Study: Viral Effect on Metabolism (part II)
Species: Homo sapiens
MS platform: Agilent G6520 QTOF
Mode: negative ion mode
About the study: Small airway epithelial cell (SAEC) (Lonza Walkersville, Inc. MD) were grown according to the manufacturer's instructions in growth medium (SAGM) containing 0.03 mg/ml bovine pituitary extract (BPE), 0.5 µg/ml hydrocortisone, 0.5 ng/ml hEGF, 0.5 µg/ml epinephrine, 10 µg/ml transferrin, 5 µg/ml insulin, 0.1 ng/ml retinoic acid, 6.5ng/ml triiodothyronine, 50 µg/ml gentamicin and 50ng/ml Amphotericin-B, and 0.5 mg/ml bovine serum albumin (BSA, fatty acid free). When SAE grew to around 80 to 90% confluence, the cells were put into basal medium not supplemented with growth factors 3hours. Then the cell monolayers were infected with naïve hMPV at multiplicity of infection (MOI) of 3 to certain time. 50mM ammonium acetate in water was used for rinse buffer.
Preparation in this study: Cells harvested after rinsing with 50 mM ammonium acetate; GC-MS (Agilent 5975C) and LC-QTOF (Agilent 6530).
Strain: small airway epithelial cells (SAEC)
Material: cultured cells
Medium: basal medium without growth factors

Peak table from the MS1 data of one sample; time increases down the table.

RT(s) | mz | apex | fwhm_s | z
708 | 365.238 | 2.8e3 | 11 | -
708 | 157.086 | 2.0e3 | 110 | -
708 | 269.244 | 2.0e3 | 12 | -
708 | 194.058 | 2.0e3 | 169 | -
709 | 220.067 | 3.6e3 | 132 | -
709 | 397.156 | 2.1e3 | 12 | -
710 | 495.288 | 2.3e3 | 93 | -
710 | 315.232 | 2.0e3 | 18 | -
710 | 271.227 | 2.0e3 | 84 | -
711 | 291.102 | 3.6e3 | 103 | -
711 | 539.314 | 1.9e3 | 26 | -
712 | 592.331 | 1.8e3 | 95 | -
713 | 135.032 | 5.2e3 | 25 | -
713 | 291.105 | 3.2e3 | 9 | -
713 | 465.333 | 2.6e3 | 5 | -
713 | 121.029 | 2.6e3 | 104 | -
713 | 445.274 | 2.4e3 | 21 | -
713 | 540.313 | 2.0e3 | 58 | -
713 | 544.301 | 1.8e3 | 80 | -
714 | 365.232 | 3.3e3 | 18 | -
714 | 393.197 | 2.8e3 | 25 | -
714 | 504.279 | 2.3e3 | 44 | -
714 | 271.025 | 2.3e3 | 23 | -
714 | 325.024 | 2.2e3 | 22 | -
714 | 366.241 | 2.1e3 | 19 | -
714 | 406.247 | 2.1e3 | 87 | -
714 | 636.359 | 2.1e3 | 96 | -
714 | 292.913 | 1.8e3 | 88 | -
714 | 532.303 | 1.7e3 | 15 | -
715 | 582.370 | 4.7e3 | 128 | -
715 | 174.061 | 4.5e3 | 145 | -
715 | 254.961 | 4.3e3 | 20 | -
715 | 418.254 | 3.3e3 | 110 | -
715 | 545.296 | 2.0e3 | 42 | -
715 | 354.859 | 1.8e3 | 12 | -
716 | 286.104 | 3.4e3 | 69 | -
716 | 423.322 | 2.9e3 | 19 | -
716 | 431.174 | 2.0e3 | 13 | -
716 | 564.340 | 1.8e3 | 11 | -
717 | 476.321 | 3.3e3 | 20 | -
717 | 462.280 | 2.8e3 | 16 | -
717 | 465.327 | 2.6e3 | 6 | -
717 | 365.112 | 2.2e3 | 53 | -
717 | 477.305 | 2.0e3 | 33 | -
718 | 405.319 | 3.2e3 | 98 | -
718 | 591.335 | 2.5e3 | 62 | -
718 | 248.047 | 2.3e3 | 10 | -
718 | 287.104 | 2.0e3 | 26 | -
718 | 415.271 | 1.9e3 | 33 | -
719 | 475.300 | 4.1e3 | 128 | -
719 | 325.199 | 2.5e3 | 5 | -
719 | 446.256 | 2.5e3 | 5 | -
719 | 441.294 | 2.2e3 | 37 | -
719 | 347.273 | 1.8e3 | 36 | -
720 | 192.070 | 3.5e3 | 146 | -
720 | 286.102 | 3.0e3 | 13 | -
720 | 592.325 | 2.0e3 | 6 | -
720 | 485.289 | 1.8e3 | 14 | -
721 | 463.290 | 4.2e3 | 77 | -
721 | 391.247 | 3.4e3 | 84 | -
721 | 231.982 | 3.0e3 | 100 | -
721 | 468.281 | 2.4e3 | 9 | -
721 | 538.326 | 2.1e3 | 66 | -
721 | 388.818 | 2.0e3 | 150 | -
721 | 467.305 | 1.8e3 | 13 | -
721 | 339.203 | 1.8e3 | 12 | -
722 | 232.921 | 2.6e3 | 14 | -
722 | 409.282 | 1.8e3 | 7 | -
723 | 304.172 | 3.8e3 | 118 | -
723 | 347.211 | 3.0e3 | 12 | -
723 | 248.050 | 2.6e3 | 58 | -
723 | 420.249 | 2.1e3 | 19 | -
724 | 209.071 | 5.5e3 | 166 | -
724 | 275.106 | 2.7e3 | 18 | -
724 | 345.090 | 2.3e3 | 7 | -
724 | 486.252 | 2.2e3 | 15 | -
724 | 533.285 | 1.8e3 | 41 | -
725 | 503.280 | 4.4e3 | 97 | -
725 | 494.298 | 3.8e3 | 123 | -
725 | 450.304 | 2.5e3 | 51 | -
725 | 287.100 | 2.0e3 | 9 | -
725 | 556.321 | 1.9e3 | 28 | -
725 | 420.257 | 1.9e3 | 12 | -
725 | 500.269 | 1.8e3 | 8 | -
725 | 519.297 | 1.8e3 | 17 | -
726 | 261.059 | 3.1e3 | 119 | -
726 | 609.362 | 2.1e3 | 46 | -
726 | 541.310 | 2.1e3 | 47 | -
726 | 270.927 | 2.0e3 | 14 | -
726 | 353.227 | 1.9e3 | 10 | -
726 | 409.279 | 1.9e3 | 100 | -
726 | 192.904 | 1.8e3 | 112 | -
727 | 245.044 | 3.7e3 | 13 | -
727 | 287.236 | 3.2e3 | 14 | -
727 | 339.038 | 2.6e3 | 75 | -
728 | 474.263 | 2.7e3 | 13 | -
728 | 462.276 | 2.7e3 | 7 | -
728 | 446.250 | 2.7e3 | 5 | -
728 | 393.202 | 2.6e3 | 14 | -
728 | 392.237 | 2.0e3 | 15 | -
